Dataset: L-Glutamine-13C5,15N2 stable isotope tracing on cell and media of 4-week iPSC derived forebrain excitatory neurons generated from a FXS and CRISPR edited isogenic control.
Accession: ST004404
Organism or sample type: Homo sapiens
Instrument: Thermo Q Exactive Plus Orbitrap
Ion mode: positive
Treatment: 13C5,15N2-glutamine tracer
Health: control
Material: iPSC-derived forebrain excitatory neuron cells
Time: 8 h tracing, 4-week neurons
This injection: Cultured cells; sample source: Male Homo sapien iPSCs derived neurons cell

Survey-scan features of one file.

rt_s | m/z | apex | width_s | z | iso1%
7 | 98.072 | 9.4e5 | 122 | - | -
12 | 74.097 | 3.9e6 | 17 | - | -
18 | 136.062 | 1.4e6 | 12 | - | -
18 | 132.102 | 1.4e6 | 15 | - | -
20 | 114.092 | 1.1e6 | 32 | - | -
34 | 74.097 | 3.3e6 | 25 | - | -
42 | 171.113 | 1.9e6 | 36 | - | -
51 | 114.067 | 1.5e6 | 17 | - | -
57 | 74.097 | 3.3e6 | 29 | - | -
58 | 88.076 | 3.5e6 | 52 | - | -
58 | 132.102 | 1.5e6 | 233 | - | -
58 | 131.118 | 1.2e6 | 119 | - | -
77 | 114.067 | 1.5e6 | 48 | - | -
79 | 171.113 | 1.8e6 | 17 | - | -
82 | 171.149 | 3.0e6 | 26 | - | -
99 | 88.076 | 3.6e6 | 48 | - | -
105 | 116.144 | 1.4e6 | 25 | - | -
111 | 116.144 | 1.5e6 | 6 | 1 | 9
117 | 171.149 | 2.9e6 | 20 | - | -
120 | 130.159 | 2.0e6 | 7 | - | -
121 | 393.286 | 2.3e6 | 10 | 1 | 21
121 | 376.259 | 1.4e6 | 10 | 1 | 24
124 | 387.180 | 2.3e7 | 10 | 1 | 24
124 | 404.207 | 8.3e6 | 10 | 1 | 25
124 | 432.238 | 5.1e6 | 10 | 1 | 29
124 | 105.070 | 3.0e6 | 10 | 1 | 9
124 | 267.123 | 1.4e6 | 10 | 1 | 15
124 | 121.065 | 1.3e6 | 10 | 1 | 9
125 | 130.159 | 1.9e6 | 6 | - | -
127 | 367.132 | 5.9e7 | 9 | 1 | 18
127 | 389.114 | 1.4e6 | 10 | 1 | 18
128 | 470.144 | 9.0e6 | 12 | 1 | 19
130 | 74.097 | 3.2e6 | 6 | - | -
133 | 335.106 | 5.0e7 | 10 | 1 | 18
133 | 176.071 | 3.9e7 | 10 | 1 | 11
133 | 357.088 | 2.1e7 | 10 | 1 | 18
133 | 114.038 | 6.6e6 | 10 | 1 | 6
133 | 373.062 | 3.0e6 | 10 | 1 | 17
133 | 352.132 | 1.4e6 | 9 | 1 | 19
133 | 691.187 | 1.4e6 | 9 | 1 | 46
133 | 398.114 | 9.6e5 | 10 | 1 | 24
134 | 160.043 | 6.6e7 | 10 | 1 | 7
134 | 380.164 | 1.9e7 | 11 | 1 | 19
134 | 104.107 | 1.3e6 | 13 | - | -
134 | 307.111 | 1.1e6 | 10 | 1 | 12
137 | 309.127 | 3.3e6 | 10 | 1 | 16
137 | 171.149 | 2.9e6 | 16 | - | -
140 | 226.180 | 1.5e6 | 9 | 1 | 17
144 | 156.138 | 1.4e6 | 10 | 1 | 11
146 | 147.113 | 1.1e6 | 25 | - | -
146 | 113.108 | 9.6e5 | 26 | - | -
147 | 465.217 | 4.7e6 | 6 | 1 | 26
148 | 573.205 | 2.7e7 | 7 | 1 | 27
148 | 302.196 | 6.6e6 | 6 | 1 | 16
148 | 192.160 | 3.5e6 | 9 | 1 | 11
148 | 160.076 | 2.5e6 | 6 | - | -
148 | 353.116 | 2.2e6 | 7 | 1 | 19
148 | 466.201 | 1.9e6 | 6 | 1 | 24
148 | 456.180 | 1.6e6 | 7 | 1 | 27
148 | 528.180 | 1.6e6 | 6 | 1 | 30
148 | 239.149 | 1.2e6 | 7 | - | -
150 | 515.170 | 3.7e7 | 13 | 1 | 24
150 | 354.145 | 4.1e6 | 13 | 1 | 20
150 | 595.187 | 3.0e6 | 9 | 1 | 25
151 | 195.123 | 1.0e6 | 14 | 1 | 10
153 | 537.151 | 7.3e6 | 33 | 1 | 26
153 | 116.071 | 4.3e6 | 120 | - | -
153 | 88.076 | 4.2e6 | 23 | - | -
153 | 171.113 | 3.2e6 | 87 | - | -
153 | 553.125 | 1.6e6 | 23 | - | -
154 | 130.159 | 2.0e6 | 42 | - | -
154 | 72.081 | 1.4e6 | 39 | - | -
154 | 147.113 | 1.2e6 | 56 | - | -
154 | 118.087 | 1.1e6 | 56 | - | -
156 | 114.092 | 3.0e6 | 16 | 1 | 8
157 | 267.145 | 2.7e6 | 22 | 1 | 14
159 | 160.076 | 2.8e7 | 10 | 1 | 11
160 | 88.076 | 4.1e6 | 42 | - | -
160 | 171.149 | 3.0e6 | 20 | - | -
160 | 104.107 | 1.1e6 | 42 | - | -
161 | 111.092 | 1.4e6 | 17 | - | -
163 | 113.108 | 2.1e6 | 45 | - | -
164 | 338.146 | 1.5e6 | 26 | 1 | 15
174 | 178.123 | 2.2e6 | 53 | 1 | 11
176 | 130.159 | 1.9e6 | 20 | - | -
176 | 111.092 | 1.5e6 | 16 | - | -
176 | 72.081 | 1.3e6 | 16 | - | -
176 | 206.139 | 1.1e6 | 22 | - | -
180 | 174.055 | 3.5e6 | 12 | - | -
180 | 114.067 | 1.6e6 | 75 | - | -
182 | 118.087 | 9.4e5 | 6 | - | -
183 | 123.056 | 1.9e7 | 4 | 1 | 6
187 | 355.063 | 3.4e6 | 14 | 1 | 21
189 | 171.149 | 3.1e6 | 25 | - | -
189 | 118.087 | 1.1e6 | 20 | - | -
189 | 123.050 | 1.0e6 | 7 | - | -
190 | 79.022 | 4.5e6 | 17 | 1 | 3
190 | 146.060 | 1.0e6 | 10 | 1 | 11
192 | 123.056 | 1.6e8 | 14 | 1 | 6
192 | 167.093 | 1.3e7 | 6 | - | -
192 | 202.180 | 4.8e6 | 20 | 1 | 11
192 | 124.053 | 1.2e6 | 14 | 1 | 7
193 | 73.077 | 1.2e6 | 51 | - | -
195 | 123.051 | 1.1e6 | 14 | - | -
196 | 116.071 | 4.4e6 | 14 | - | -
199 | 167.093 | 2.2e7 | 13 | 1 | 8
199 | 130.159 | 1.8e6 | 65 | - | -
199 | 97.076 | 9.6e5 | 69 | - | -
200 | 88.076 | 4.0e6 | 32 | - | -
205 | 263.096 | 4.4e6 | 19 | 1 | 12
212 | 72.081 | 1.6e6 | 38 | - | -
216 | 74.097 | 4.4e6 | 9 | - | -
216 | 116.071 | 4.0e6 | 32 | - | -
216 | 171.149 | 3.4e6 | 46 | - | -
216 | 114.067 | 1.6e6 | 32 | - | -
216 | 111.092 | 1.5e6 | 13 | - | -
216 | 131.118 | 1.4e6 | 106 | - | -
216 | 147.113 | 1.2e6 | 17 | - | -
216 | 150.055 | 1.0e6 | 4 | - | -
221 | 146.027 | 5.0e6 | 20 | 1 | 6
224 | 170.081 | 1.1e6 | 14 | 1 | 8
227 | 118.087 | 9.7e5 | 6 | - | -
229 | 168.066 | 5.3e7 | 10 | 1 | 9
229 | 150.055 | 5.2e7 | 10 | 1 | 9
229 | 72.081 | 1.7e6 | 30 | - | -
229 | 167.082 | 1.1e6 | 17 | 1 | 12
231 | 122.060 | 9.7e5 | 16 | 1 | 9
232 | 111.092 | 1.8e6 | 19 | - | -
235 | 234.134 | 1.2e6 | 28 | 1 | 11
241 | 171.149 | 3.0e6 | 25 | - | -
241 | 114.067 | 1.5e6 | 19 | - | -
248 | 335.106 | 5.1e6 | 27 | 1 | 17
248 | 268.104 | 4.4e6 | 16 | 1 | 10
250 | 131.118 | 1.2e6 | 26 | - | -
251 | 147.113 | 1.2e6 | 29 | - | -
253 | 118.087 | 1.0e6 | 26 | - | -
257 | 73.077 | 1.0e6 | 85 | - | -
258 | 131.118 | 1.3e6 | 10 | - | -
258 | 98.072 | 1.1e6 | 101 | - | -
260 | 251.070 | 9.0e6 | 19 | 1 | 8
260 | 111.092 | 1.8e6 | 39 | 1 | 8
260 | 97.077 | 1.2e6 | 43 | - | -
260 | 112.087 | 9.6e5 | 53 | - | -
263 | 305.125 | 3.1e7 | 22 | 1 | 16
263 | 116.071 | 4.0e6 | 26 | - | -
264 | 220.118 | 6.4e7 | 19 | 1 | 10
264 | 242.100 | 2.6e6 | 19 | 1 | 12
264 | 202.108 | 2.5e6 | 20 | 1 | 9
264 | 440.149 | 9.9e5 | 27 | 1 | 23
266 | 88.076 | 3.8e6 | 9 | - | -
266 | 72.081 | 1.5e6 | 9 | - | -
267 | 74.097 | 5.1e6 | 27 | - | -
267 | 113.108 | 2.5e6 | 88 | - | -
268 | 290.123 | 3.6e6 | 17 | 1 | 15
268 | 245.095 | 1.5e6 | 20 | 1 | 14
271 | 328.139 | 5.0e7 | 24 | 1 | 16
271 | 310.129 | 2.0e7 | 21 | 1 | 16
271 | 423.206 | 3.2e6 | 19 | 1 | 20
273 | 166.086 | 1.8e6 | 13 | - | -
274 | 100.113 | 1.1e6 | 40 | - | -
278 | 353.116 | 4.6e7 | 24 | 1 | 17
278 | 350.121 | 3.9e6 | 24 | 1 | 17
278 | 375.098 | 2.7e6 | 20 | 1 | 19
278 | 114.067 | 2.6e6 | 10 | 1 | 5
278 | 160.043 | 1.8e6 | 24 | 1 | 8
280 | 166.086 | 4.6e7 | 4 | - | -
280 | 120.081 | 4.0e7 | 4 | - | -
280 | 116.071 | 5.0e6 | 47 | - | -
280 | 171.113 | 3.0e6 | 138 | - | -
280 | 103.055 | 2.5e6 | 4 | - | -
280 | 144.081 | 1.3e6 | 4 | - | -
280 | 97.077 | 9.5e5 | 10 | - | -
281 | 118.065 | 2.2e6 | 6 | - | -
283 | 309.127 | 5.1e6 | 23 | - | -
283 | 316.137 | 2.6e6 | 10 | 1 | 14
283 | 237.087 | 1.4e6 | 11 | 1 | 11
284 | 74.097 | 5.6e6 | 11 | - | -
284 | 86.097 | 1.4e6 | 7 | - | -
284 | 104.058 | 1.2e6 | 6 | - | -
286 | 118.087 | 1.2e6 | 44 | - | -
286 | 120.078 | 1.0e6 | 14 | - | -
287 | 144.081 | 8.8e6 | 13 | 1 | 11
287 | 118.065 | 8.1e6 | 13 | 1 | 9
287 | 149.060 | 3.4e6 | 13 | 1 | 13
287 | 207.113 | 1.9e6 | 13 | 1 | 16
288 | 166.086 | 3.0e8 | 13 | 1 | 10
288 | 120.081 | 2.6e8 | 13 | 1 | 9
288 | 103.055 | 1.7e7 | 10 | 1 | 9
288 | 172.106 | 2.9e6 | 14 | - | -
288 | 190.086 | 2.9e6 | 14 | 1 | 15
288 | 131.049 | 2.7e6 | 13 | 1 | 15
288 | 126.101 | 2.2e6 | 13 | - | -
288 | 107.050 | 2.1e6 | 14 | 1 | 8
288 | 91.055 | 1.7e6 | 14 | - | -
288 | 167.084 | 1.6e6 | 13 | 1 | 13
288 | 121.078 | 1.6e6 | 9 | - | -
291 | 86.097 | 1.4e6 | 7 | - | -
294 | 276.144 | 1.4e8 | 20 | 1 | 12
294 | 258.134 | 4.4e6 | 21 | - | -
294 | 230.139 | 4.0e6 | 21 | 1 | 15
294 | 277.141 | 1.8e6 | 21 | - | -
295 | 294.155 | 2.8e8 | 20 | 1 | 12
295 | 137.046 | 7.4e6 | 6 | - | -
295 | 248.149 | 3.0e6 | 21 | 1 | 16
295 | 330.043 | 2.9e6 | 17 | - | -
297 | 295.152 | 3.1e6 | 21 | - | -
298 | 330.060 | 3.6e8 | 18 | 1 | 10
298 | 659.112 | 9.3e6 | 17 | 1 | 25
298 | 294.141 | 1.9e6 | 20 | - | -
300 | 121.084 | 4.8e6 | 7 | - | -
300 | 240.123 | 1.9e6 | 14 | - | -
300 | 210.113 | 1.2e6 | 17 | - | -
301 | 371.086 | 3.8e6 | 18 | 1 | 13
301 | 330.039 | 2.9e6 | 18 | - | -
301 | 330.076 | 1.0e6 | 21 | - | -
303 | 136.062 | 5.0e6 | 35 | 1 | 6
303 | 113.108 | 2.4e6 | 50 | 1 | 9
303 | 139.123 | 1.1e6 | 41 | - | -
304 | 137.046 | 1.2e7 | 8 | - | -
304 | 551.168 | 1.8e6 | 20 | 1 | 24
305 | 541.148 | 1.2e6 | 21 | 1 | 29
307 | 86.097 | 1.4e7 | 4 | - | -
307 | 152.071 | 1.8e6 | 17 | - | -
308 | 74.097 | 5.3e6 | 17 | - | -
308 | 169.097 | 2.2e6 | 16 | 1 | 9
310 | 212.095 | 2.0e7 | 45 | 1 | 7
310 | 253.085 | 2.4e6 | 14 | 1 | 9
310 | 162.022 | 1.2e6 | 14 | - | -
311 | 86.097 | 1.1e8 | 9 | - | -
311 | 222.116 | 7.7e6 | 21 | 1 | 10
314 | 209.092 | 1.5e6 | 11 | 1 | 14
314 | 104.071 | 1.1e6 | 99 | - | -
314 | 316.137 | 1.1e6 | 9 | - | -
315 | 87.100 | 7.1e6 | 13 | 1 | 4
315 | 116.071 | 4.9e6 | 42 | - | -
315 | 221.092 | 3.5e6 | 11 | 1 | 10
315 | 171.113 | 3.3e6 | 16 | - | -
315 | 203.082 | 2.1e6 | 11 | 1 | 11
315 | 139.119 | 1.6e6 | 13 | - | -
315 | 111.092 | 1.3e6 | 17 | - | -
317 | 132.102 | 3.1e8 | 13 | 1 | 7
317 | 86.097 | 1.2e8 | 10 | 1 | 0
317 | 312.111 | 1.2e7 | 13 | 1 | 10
317 | 133.099 | 5.4e6 | 9 | 1 | 7
317 | 74.097 | 4.9e6 | 24 | - | -
317 | 294.100 | 4.1e6 | 13 | 1 | 12
317 | 173.129 | 3.3e6 | 13 | 1 | 12
317 | 568.159 | 2.9e6 | 9 | 1 | 24
317 | 87.094 | 2.3e6 | 13 | - | -
317 | 297.159 | 2.0e6 | 7 | - | -
317 | 532.254 | 1.9e6 | 7 | 1 | 19
317 | 72.081 | 1.9e6 | 68 | - | -
318 | 88.076 | 3.4e6 | 24 | 1 | 6
318 | 550.210 | 1.2e6 | 13 | 1 | 26
322 | 88.076 | 3.0e6 | 24 | - | -
322 | 450.194 | 1.1e6 | 38 | - | -
322 | 975.383 | 9.7e5 | 13 | - | -
324 | 198.087 | 5.0e6 | 14 | - | -
325 | 284.164 | 9.0e6 | 34 | - | -
327 | 239.118 | 1.2e7 | 13 | - | -
328 | 242.113 | 1.8e6 | 21 | - | -
329 | 239.096 | 1.8e7 | 21 | - | -
329 | 239.082 | 4.7e6 | 17 | - | -
329 | 204.123 | 1.3e6 | 14 | - | -
331 | 239.093 | 2.1e7 | 20 | - | -
331 | 477.169 | 5.0e6 | 17 | - | -
331 | 239.068 | 3.5e6 | 17 | - | -
332 | 152.037 | 2.2e6 | 17 | - | -
332 | 119.300 | 1.6e6 | 15 | - | -
334 | 239.106 | 2.7e9 | 21 | 1 | 8
334 | 477.205 | 7.7e8 | 17 | 1 | 19
334 | 715.303 | 4.1e7 | 15 | 1 | 30
334 | 240.104 | 1.5e7 | 17 | - | -
334 | 953.402 | 8.8e6 | 14 | 1 | 60
334 | 79.478 | 1.9e6 | 15 | - | -
334 | 953.902 | 1.7e6 | 8 | 1 | 70
334 | 221.095 | 1.5e6 | 17 | - | -
334 | 242.098 | 1.3e6 | 17 | - | -
334 | 285.167 | 1.2e6 | 30 | - | -
335 | 370.200 | 1.9e7 | 17 | 1 | 15
335 | 99.091 | 2.5e6 | 20 | - | -
335 | 481.196 | 1.4e6 | 15 | - | -
336 | 132.102 | 9.7e7 | 21 | - | -
336 | 239.126 | 3.6e6 | 22 | - | -
336 | 239.075 | 2.5e6 | 18 | - | -
338 | 131.118 | 5.4e6 | 84 | - | -
338 | 239.133 | 3.7e6 | 18 | - | -
338 | 133.032 | 3.4e6 | 8 | - | -
339 | 239.122 | 6.9e6 | 22 | - | -
339 | 239.086 | 4.5e6 | 21 | - | -
339 | 239.223 | 2.2e6 | 20 | - | -
339 | 239.064 | 2.0e6 | 18 | - | -
339 | 312.195 | 1.0e6 | 24 | - | -
341 | 239.057 | 1.3e6 | 8 | - | -
341 | 239.151 | 1.1e6 | 8 | - | -
343 | 104.053 | 5.0e6 | 7 | - | -
345 | 518.238 | 1.8e7 | 16 | 1 | 25
345 | 388.157 | 5.5e6 | 13 | - | -
345 | 367.150 | 3.8e6 | 13 | 1 | 23
345 | 234.134 | 1.1e6 | 14 | - | -
345 | 102.055 | 9.7e5 | 16 | - | -
346 | 280.139 | 8.3e7 | 14 | 1 | 12
346 | 262.128 | 5.5e7 | 14 | 1 | 11
346 | 150.058 | 5.5e7 | 11 | 1 | 5
346 | 188.071 | 2.5e7 | 14 | 1 | 12
346 | 133.032 | 2.0e7 | 13 | 1 | 6
346 | 443.196 | 4.6e6 | 16 | 1 | 18
346 | 267.064 | 2.7e6 | 11 | 1 | 11
346 | 130.159 | 2.4e6 | 13 | - | -
346 | 244.118 | 1.9e6 | 14 | - | -
346 | 216.123 | 1.7e6 | 14 | - | -
346 | 156.072 | 1.6e6 | 10 | - | -
346 | 460.215 | 1.0e6 | 38 | - | -
348 | 205.097 | 1.7e7 | 14 | 1 | 14
348 | 146.060 | 1.3e6 | 14 | - | -
349 | 737.285 | 3.7e6 | 13 | 1 | 29
351 | 354.079 | 2.2e6 | 14 | 1 | 14
352 | 499.187 | 6.6e6 | 17 | 1 | 21
352 | 88.076 | 4.0e6 | 37 | - | -
352 | 130.159 | 2.6e6 | 32 | 1 | 11
353 | 138.055 | 1.8e6 | 7 | - | -
355 | 277.062 | 4.0e6 | 23 | 1 | 10
355 | 139.050 | 3.7e6 | 11 | 1 | 8
355 | 115.123 | 1.1e6 | 110 | - | -
355 | 100.112 | 1.0e6 | 23 | - | -
355 | 114.092 | 1.0e6 | 93 | - | -
356 | 261.088 | 1.1e7 | 22 | 1 | 9
359 | 251.070 | 1.4e6 | 14 | - | -
359 | 302.121 | 1.0e6 | 16 | 1 | 15
361 | 116.071 | 5.5e6 | 23 | - | -
361 | 147.113 | 3.6e6 | 59 | - | -
362 | 301.093 | 1.0e6 | 20 | 1 | 14
365 | 113.108 | 3.0e6 | 47 | - | -
372 | 100.113 | 1.0e6 | 23 | - | -
374 | 72.081 | 6.9e6 | 10 | 1 | 10
375 | 72.081 | 1.3e7 | 6 | 1 | 5
376 | 132.102 | 1.2e7 | 12 | - | -
376 | 116.071 | 5.4e6 | 10 | - | -
378 | 239.106 | 1.3e8 | 6 | 1 | 8
378 | 72.081 | 4.2e7 | 4 | 1 | 2
378 | 477.205 | 8.1e6 | 6 | - | -
378 | 499.187 | 3.4e6 | 6 | - | -
378 | 330.060 | 1.9e6 | 6 | - | -
378 | 284.164 | 1.7e6 | 6 | - | -
378 | 356.185 | 1.4e6 | 6 | - | -
379 | 171.113 | 2.6e6 | 40 | - | -
379 | 127.050 | 1.6e6 | 13 | 1 | 5
381 | 354.079 | 1.3e6 | 14 | 1 | 13
381 | 118.081 | 9.7e5 | 10 | - | -
382 | 72.081 | 1.1e8 | 7 | 1 | 0
382 | 119.090 | 1.3e7 | 4 | 1 | 2
382 | 159.113 | 2.4e6 | 14 | 1 | 8
382 | 104.071 | 1.3e6 | 46 | - | -
382 | 130.086 | 1.1e6 | 13 | - | -
384 | 118.087 | 2.2e8 | 11 | 1 | 6
384 | 239.106 | 2.1e8 | 6 | 1 | 8
384 | 477.205 | 1.6e7 | 6 | - | -
384 | 132.102 | 8.2e6 | 33 | - | -
384 | 73.085 | 5.3e6 | 11 | 1 | 2
384 | 499.187 | 4.1e6 | 6 | - | -
384 | 330.060 | 3.2e6 | 6 | - | -
384 | 171.113 | 2.8e6 | 55 | - | -
384 | 294.155 | 1.6e6 | 6 | - | -
384 | 240.104 | 1.3e6 | 6 | - | -
384 | 356.185 | 1.1e6 | 6 | - | -
384 | 123.103 | 1.1e6 | 11 | - | -
384 | 297.159 | 1.0e6 | 6 | - | -
385 | 222.116 | 6.7e6 | 22 | 1 | 10
385 | 278.123 | 3.2e6 | 13 | 1 | 13
385 | 260.113 | 1.3e6 | 13 | 1 | 10
387 | 86.097 | 4.2e6 | 27 | - | -
387 | 162.050 | 9.9e5 | 16 | 1 | 8
388 | 88.076 | 3.4e6 | 10 | - | -
388 | 113.108 | 3.0e6 | 6 | - | -
388 | 223.075 | 1.4e6 | 11 | 1 | 8
389 | 117.074 | 2.7e6 | 4 | - | -
392 | 575.130 | 1.3e6 | 14 | 1 | 27
392 | 116.065 | 1.0e6 | 9 | 1 | 10
395 | 293.171 | 4.8e7 | 13 | 1 | 13
395 | 113.108 | 3.5e6 | 11 | - | -
395 | 173.129 | 2.0e6 | 13 | 1 | 9
395 | 111.092 | 1.4e6 | 43 | - | -
395 | 504.259 | 1.0e6 | 14 | 1 | 20
397 | 116.071 | 2.6e8 | 13 | 1 | 0
397 | 117.074 | 1.5e7 | 13 | 1 | 4
397 | 70.066 | 1.4e7 | 7 | 1 | 8
397 | 74.097 | 6.1e6 | 67 | - | -
397 | 88.076 | 3.6e6 | 29 | - | -
397 | 157.097 | 1.5e6 | 14 | 1 | 10
398 | 344.134 | 2.5e7 | 16 | 1 | 18
398 | 121.088 | 9.3e6 | 13 | - | -
398 | 326.123 | 7.0e6 | 16 | 1 | 16
398 | 382.090 | 2.4e6 | 13 | 1 | 18
398 | 224.113 | 1.4e6 | 16 | 1 | 14
398 | 122.085 | 9.8e5 | 7 | - | -
399 | 246.095 | 1.0e6 | 13 | 1 | 8
401 | 366.116 | 1.4e7 | 13 | 1 | 16
401 | 70.066 | 9.6e6 | 6 | - | -
402 | 188.101 | 9.9e5 | 13 | - | -
402 | 158.092 | 9.4e5 | 13 | - | -
